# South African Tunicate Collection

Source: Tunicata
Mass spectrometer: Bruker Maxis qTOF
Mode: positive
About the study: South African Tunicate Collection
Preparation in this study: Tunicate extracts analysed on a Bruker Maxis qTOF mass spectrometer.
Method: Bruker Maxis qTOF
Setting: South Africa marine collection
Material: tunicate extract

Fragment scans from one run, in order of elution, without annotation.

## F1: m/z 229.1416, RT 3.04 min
top: 229.141
mid: 98.976,112.989,114.091,116.984,145.007,163.018,186.032,226.978

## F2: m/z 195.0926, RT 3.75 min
top: 195.094
mid: 122.063,139.076,148.041,149.096,155.975,178.066,179.070,193.160
low: 151.055,166.113,168.077,177.057

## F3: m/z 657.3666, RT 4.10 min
top: 657.366
mid: 359.146,397.134,426.186,655.399
low: 223.100

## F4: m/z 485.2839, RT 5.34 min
top: 261.109,470.284
high: 246.162,251.132,337.253,412.286,430.290,448.307,452.274,466.315,467.318
mid: 194.190,213.162,244.171,245.080,275.712,413.264,466.250

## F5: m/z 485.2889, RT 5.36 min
top: 261.113
high: 262.114,412.284,466.317
mid: 163.114,247.143,249.191,291.166,319.239,337.249,338.255,371.706,413.305,430.298,448.302,467.215,470.297,485.289

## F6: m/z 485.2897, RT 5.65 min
top: 412.284,466.314
high: 213.168,319.245,337.253,413.278,430.299,470.289
mid: 159.080,199.145,209.138,215.181,261.111,338.257,431.298,448.306,467.318,485.292

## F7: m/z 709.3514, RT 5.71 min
top: 375.101,393.112,597.226,653.291,709.352
high: 163.112,279.089,357.092,413.153,483.205,484.206,505.147,523.162,541.162,598.232,654.296
mid: 376.105,542.171

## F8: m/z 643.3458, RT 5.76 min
top: 333.168
high: 334.168
mid: 158.939,161.098,279.084,335.180,337.104,414.290
low: 179.175,215.214,255.105,261.081,605.236,641.302,641.363

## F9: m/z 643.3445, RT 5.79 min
top: 333.169
mid: 271.092,331.217,334.171,335.175,337.105,338.114
low: 278.112,315.160,336.181,632.829

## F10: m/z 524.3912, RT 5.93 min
top: 214.216
high: 196.206
mid: 75.948,107.085,123.114,175.078,192.184,193.208,197.205,215.221,226.171,276.171,279.095,299.082,303.192,311.177,333.163,335.180

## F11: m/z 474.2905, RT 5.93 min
top: 279.093
mid: 179.182,194.074,201.043,202.053,214.136,237.113,239.163,263.161,268.166,280.097,281.182,301.075,333.175,336.147,396.274,471.150
low: 197.211

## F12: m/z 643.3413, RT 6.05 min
top: 333.168
high: 335.182
mid: 311.186,334.173,337.104
low: 237.111,257.112,277.111,289.103,297.093,327.161,333.261,335.136,338.107,349.135,349.164,371.165,641.476

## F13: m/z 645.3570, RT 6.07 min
top: 333.168,335.183
high: 334.172
mid: 336.185,337.104,338.110,339.114,523.325
low: 224.175,259.893,267.190,273.139,297.102,338.149,338.263,461.207,630.309,643.265

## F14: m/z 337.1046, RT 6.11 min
top: 337.107
high: 335.182
mid: 317.175,335.295
low: 117.087,121.103,135.086,145.108,179.181,209.088,237.095,242.020,277.138,293.172,307.697,312.236,318.224

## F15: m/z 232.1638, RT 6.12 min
top: 194.190
high: 121.089,123.079,134.097,135.078,179.067,192.171,195.196,205.025,208.996,212.237
mid: 106.062,128.151,149.100

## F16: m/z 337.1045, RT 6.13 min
top: 337.106
mid: 335.183,335.296
low: 146.106,154.157,187.079,191.080,194.091,223.167,288.191,317.279,331.743,334.167

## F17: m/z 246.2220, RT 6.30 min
top: 136.090,145.010,163.018,181.035,246.224
high: 122.075,123.080,135.078,146.082,149.096,187.110,192.179,201.074,202.079,209.125,223.030,226.246,230.157

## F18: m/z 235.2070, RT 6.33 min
top: 235.205
high: 122.101,124.077,126.091,206.187,233.113
mid: 113.055,120.082,125.060,129.071,134.096,148.074,151.015,151.076,173.104,176.075,178.155,219.174

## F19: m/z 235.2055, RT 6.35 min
top: 235.206
high: 122.095,126.093
mid: 107.088,108.081,110.065,111.078,124.076,135.102,136.114,147.120,150.130,184.077,194.191,216.167,217.196,219.139,233.186

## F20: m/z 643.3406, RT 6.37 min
top: 333.168,337.105
mid: 100.075,138.059,149.061,176.069,234.173,311.186,315.169,331.147,334.177,335.172,338.110,353.204,385.923,412.216,420.140,641.313

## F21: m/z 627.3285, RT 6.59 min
top: 333.168,337.105
high: 335.180
mid: 231.134,247.130,263.084,315.150,317.172,332.243,333.128,334.171,338.108,339.119,369.157,415.208,613.346,624.425,625.437

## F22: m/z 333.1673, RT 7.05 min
top: 149.060,333.168
mid: 49.927,73.033,105.034,109.102,138.090,148.115,150.062,161.096,170.161,185.073,245.149,252.232,262.316,279.094,331.216,331.268

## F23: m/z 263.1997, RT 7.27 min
top: 112.073,124.075,134.099,203.143,217.162,261.112,261.146
high: 126.091,133.064,136.111,164.141,209.119,209.148,226.118,229.194,234.223,249.128,261.224

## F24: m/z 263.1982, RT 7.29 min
top: 261.111,263.199
high: 91.060,93.070,100.031,109.108,117.072,122.093,126.089,140.107,149.129,177.090,203.137,209.937,225.127,261.184
mid: 135.081,221.154

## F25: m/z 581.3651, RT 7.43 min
top: 581.370
mid: 152.961,184.075,235.171,237.118,243.119,267.066,311.160,333.167,337.103,351.139,357.715,443.357,460.821,546.733,578.392,579.380,579.444

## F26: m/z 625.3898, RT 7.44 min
top: 625.390
high: 333.167
mid: 142.934,184.075,230.828,232.081,282.209,287.155,334.175,335.180,337.103,365.133,373.787,394.743,398.276,400.191,559.766,622.360

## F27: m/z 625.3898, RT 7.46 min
top: 625.392
mid: 333.161,337.111,365.131,366.141
low: 136.075,182.166,260.183,267.179,287.185,335.185,388.802,508.436,542.667,567.437,588.898,606.455,609.848

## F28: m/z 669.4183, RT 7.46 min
top: 669.416
mid: 105.078,134.071,163.151,235.169,237.112,270.231,315.179,337.106,365.135,367.138,374.133,393.263,438.229,540.343,540.376,666.461,667.453

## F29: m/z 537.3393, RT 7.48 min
top: 537.340
mid: 163.076,215.091,281.244,339.292
low: 156.077,171.014,184.073,247.098,249.225,252.960,279.228,281.206,337.102,424.692,460.769,487.788,535.352

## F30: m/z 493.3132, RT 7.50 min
top: 493.313
mid: 184.075,235.164,299.159
low: 104.104,124.999,171.058,179.108,194.190,236.175,281.248,282.248,293.918,300.166,313.269,356.283,357.222,381.193

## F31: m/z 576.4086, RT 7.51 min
top: 299.162,576.411
mid: 147.080,177.112,184.070,233.191,277.218,281.244,297.243,300.167,301.143,303.194,333.169,337.102,341.225,365.141,559.382,560.390

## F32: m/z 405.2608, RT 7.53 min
top: 405.262
mid: 109.070,136.049,166.086,177.165,195.185,211.170,362.231,365.155,403.477
low: 107.088,127.109,157.046,163.022,171.066,389.198,402.237,403.236

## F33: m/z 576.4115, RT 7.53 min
top: 299.163,576.407
mid: 121.064,133.085,142.124,184.074,233.190,277.220,300.164,301.141,317.170,317.212,319.226,365.139,373.218,379.236,439.355,559.382

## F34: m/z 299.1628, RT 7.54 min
top: 299.162
mid: 245.239,253.077,257.247,261.087,279.267,282.280,297.183,297.239
low: 133.012,150.136,161.070,183.062,185.074,261.192,268.146,275.138,297.291

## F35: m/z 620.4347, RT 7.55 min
top: 365.137,620.435
high: 133.089,147.075,184.072,233.190,277.220,337.105,604.411
mid: 131.080,165.090,236.107,338.116,352.326,366.143,374.264,603.406,618.323

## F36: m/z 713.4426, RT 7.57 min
top: 713.443
mid: 345.210,366.139,657.287
low: 184.079,198.135,255.125,269.215,288.160,365.133,399.241,401.227,421.230,514.879,537.321,559.780,596.161,672.724

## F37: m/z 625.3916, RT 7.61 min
top: 625.391
low: 121.063,156.074,170.093,184.071,186.091,199.094,287.166,301.146,303.143,331.165,333.159,337.102,365.139,375.197,391.195,622.445,623.448

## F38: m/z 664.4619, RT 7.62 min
top: 664.461
high: 233.190,337.108,365.138,366.139
mid: 133.090,135.080,142.076,163.116,180.172,184.075,251.223,277.214,333.159,504.587,522.360,641.402,647.426

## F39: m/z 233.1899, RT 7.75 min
top: 233.188
high: 133.103
mid: 135.049,147.116,161.135,162.089,175.139,177.088,179.107,180.108,191.012,193.159,194.189,210.092,218.174,219.131,231.097,231.177

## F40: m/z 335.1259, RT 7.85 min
top: 335.125
high: 333.168
mid: 293.168,333.239
low: 107.092,149.057,160.080,224.126,251.104,260.138,263.235,275.138,279.068,302.178,302.220,315.190,319.155

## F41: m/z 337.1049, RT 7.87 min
top: 337.104
high: 335.125
mid: 135.113,180.164,180.184,220.225,276.168,279.187,287.185,293.171,297.068,317.197,335.163,335.188,335.293
low: 295.111,319.222,334.239

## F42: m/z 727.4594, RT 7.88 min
top: 727.455
mid: 184.073,247.210,335.120,363.197,415.322,419.178,420.189,446.301,562.805,661.895,706.750,723.510
low: 337.104,405.175,417.308,475.293,669.369

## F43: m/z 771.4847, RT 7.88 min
top: 771.484
mid: 184.074,230.112,301.137,394.323,446.249,491.201,495.266,495.322,496.301,565.285,583.240,617.368,622.413,641.403,768.548
low: 407.259,461.212

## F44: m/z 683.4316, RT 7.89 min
top: 683.433
mid: 122.093,177.089,184.074,243.121,276.089,366.141,372.252,385.241,402.235,407.289,458.727,477.290,491.320,535.902,565.663,636.835,680.477

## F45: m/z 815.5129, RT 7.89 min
top: 815.513
mid: 184.076,301.141,400.311,537.315,537.387,539.290,582.762,721.718
low: 512.267,607.389,619.318

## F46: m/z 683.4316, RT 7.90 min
top: 683.435
mid: 184.072,287.152,337.104,365.141
low: 156.079,214.120,263.248,302.145,355.233,373.243,406.314,407.247,409.318,508.338,522.293,616.409,680.469

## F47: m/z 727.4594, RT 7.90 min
top: 727.459
mid: 147.123,184.077,212.075,301.140,364.047,371.220,417.259,435.226,442.119,449.198,485.311,530.297,708.444,716.832
low: 181.088,365.139,724.555

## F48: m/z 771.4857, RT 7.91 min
top: 771.487
mid: 147.078,184.074,193.194,319.260,354.219,421.234,493.348,767.533,769.607
low: 301.140,337.110,498.279,625.391,739.441,768.616,769.489

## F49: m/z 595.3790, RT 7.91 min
top: 595.382
mid: 183.112,184.072,283.222,301.143,301.210,302.143,315.188,316.317,317.119,317.209,317.237,319.226,320.224,332.159,415.838,461.227,593.275

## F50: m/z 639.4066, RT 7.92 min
top: 639.408
mid: 184.073,301.141,365.138,366.145,367.253,382.101,636.396
low: 331.175,360.685,361.230,373.242,464.378,482.869,502.811,570.783,636.457,637.398

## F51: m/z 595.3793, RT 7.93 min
top: 595.381
high: 301.142
mid: 125.011,184.073,283.225,302.146,314.225,315.225,317.115,317.201,317.243,319.220,347.167
low: 104.106,149.185,312.173,337.107,388.286

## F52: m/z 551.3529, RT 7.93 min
top: 551.354
high: 301.141
mid: 90.086,184.074,199.091,238.054,280.338,297.080,312.186,387.202,396.164,412.735,414.743,416.670,425.207,431.256,477.209,549.428

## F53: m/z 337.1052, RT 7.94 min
top: 337.105
mid: 121.099,123.115,130.062,179.106,184.095,256.184,266.179,273.750,279.170,293.141,293.174,299.182,316.116,321.276,335.128,335.235
low: 161.121

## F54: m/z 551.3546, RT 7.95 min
top: 551.355
mid: 184.070,283.225,301.142,317.177,549.383
low: 136.117,156.074,168.073,199.092,234.015,241.094,254.259,277.147,304.133,353.311,548.371,549.315

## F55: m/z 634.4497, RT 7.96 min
top: 634.449
high: 184.073,365.133,617.435
mid: 94.074,142.036,195.167,263.125,283.221,301.150,317.206,331.221,337.109,374.276,463.331,490.305,491.291,618.426

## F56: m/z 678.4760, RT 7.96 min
top: 678.480
high: 661.463
mid: 133.069,177.163,183.123,209.192,215.115,247.203,303.241,350.228,361.274,365.137,384.709,401.224,451.285,469.309,545.985,676.448

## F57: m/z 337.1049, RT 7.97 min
top: 337.106
mid: 127.115,135.114,158.108,179.108,189.125,190.116,206.125,209.191,223.116,275.152,282.148,293.176,319.093,320.292,321.285,335.170,335.217

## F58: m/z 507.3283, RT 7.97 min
top: 507.330
high: 301.141
mid: 104.107,184.072,283.221,302.145
low: 155.070,171.061,200.098,209.188,223.092,259.129,297.236,299.159,346.234,365.304,422.225,504.362

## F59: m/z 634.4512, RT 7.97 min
top: 634.450
high: 247.206,337.106,357.198,617.424
mid: 133.088,147.078,184.075,209.190,283.225,291.128,333.164,339.158,347.260,351.173,425.243,618.430,632.448

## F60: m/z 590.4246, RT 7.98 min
top: 573.400,590.426
high: 177.112,247.206,291.232,574.404
mid: 184.073,210.117,283.841,287.111,293.208,337.102,410.203,417.742,444.962,544.638,575.399,588.312

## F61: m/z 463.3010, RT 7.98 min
top: 463.301
mid: 156.073,166.093,186.083,209.193,231.170,232.172,242.251,288.042,289.701,323.259,332.144,337.163,405.208,430.295,460.315,461.288,461.415

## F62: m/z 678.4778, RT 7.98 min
top: 365.134,678.477
high: 184.073,337.111
mid: 121.067,128.065,149.096,163.119,177.125,204.091,247.209,267.107,341.185,349.268,384.291,401.232,661.451,662.445

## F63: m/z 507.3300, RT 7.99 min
top: 507.328
high: 301.143
mid: 302.146,421.218
low: 125.002,151.098,155.068,156.077,175.038,184.073,192.095,214.123,243.116,283.225,301.213,319.147,365.307,381.194

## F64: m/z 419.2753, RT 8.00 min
top: 209.191,419.276
high: 210.192
mid: 107.085,149.138,211.202,417.252
low: 120.088,145.067,167.071,191.115,192.175,210.239,265.161,300.238,320.216,367.180,408.308

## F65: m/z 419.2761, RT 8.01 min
top: 209.191,419.277
high: 210.193
mid: 111.080,113.094,191.192,209.155,416.349
low: 95.084,129.159,135.054,141.016,142.059,199.090,205.126,317.673,403.832,417.342

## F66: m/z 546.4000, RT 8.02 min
top: 529.368,546.397
high: 337.105,530.384
mid: 107.090,147.082,184.072,221.134,230.137,239.108,279.233,287.134,291.229,298.700,335.249,348.265,403.235,485.380

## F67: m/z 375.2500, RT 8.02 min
top: 375.252
mid: 104.958,153.051,163.098,180.185,209.188,217.082,262.200,287.084,329.253,345.298,356.290,367.233,367.794,372.209,373.159,373.204,373.316

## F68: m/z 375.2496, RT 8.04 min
top: 375.252
mid: 121.095,143.081,149.059,165.094,185.088,205.015,209.191,265.113,315.188,343.266,361.180,372.718,373.197,373.240,373.297
low: 283.262,355.297

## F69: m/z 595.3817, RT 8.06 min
top: 595.381
low: 111.042,112.059,184.072,200.098,209.191,230.112,271.145,293.179,331.173,337.105,387.244,428.793,478.783,499.832,509.276,510.273,538.233

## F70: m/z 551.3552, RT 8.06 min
top: 551.356
low: 142.061,157.102,196.075,199.097,215.092,220.105,244.131,267.820,271.148,281.186,287.147,301.143,319.192,342.801,411.796,465.248,493.290

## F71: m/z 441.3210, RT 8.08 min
top: 231.173
mid: 209.192,232.175,249.185,250.185,315.180
low: 109.102,133.085,184.076,233.148,233.179,235.169,235.207,236.173,291.234,341.263,439.318,441.319

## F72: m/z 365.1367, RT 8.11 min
top: 365.134
high: 363.301
mid: 98.972,109.099,158.154,188.148,209.196,223.150,225.162,245.996,250.137,319.683,323.195,324.204,325.170,352.766,358.275,362.765

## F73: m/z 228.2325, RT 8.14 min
top: 228.232
mid: 168.068,185.135,201.082,209.149,215.165,216.052,226.191
low: 151.044,171.108,185.100,214.134,226.098,226.146

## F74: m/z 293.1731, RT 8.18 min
top: 293.172
mid: 108.080,110.097,111.095,133.106,136.111,138.094,147.079,154.103,177.097,234.228,238.216,252.227,255.109,277.255,283.199,291.229,291.269
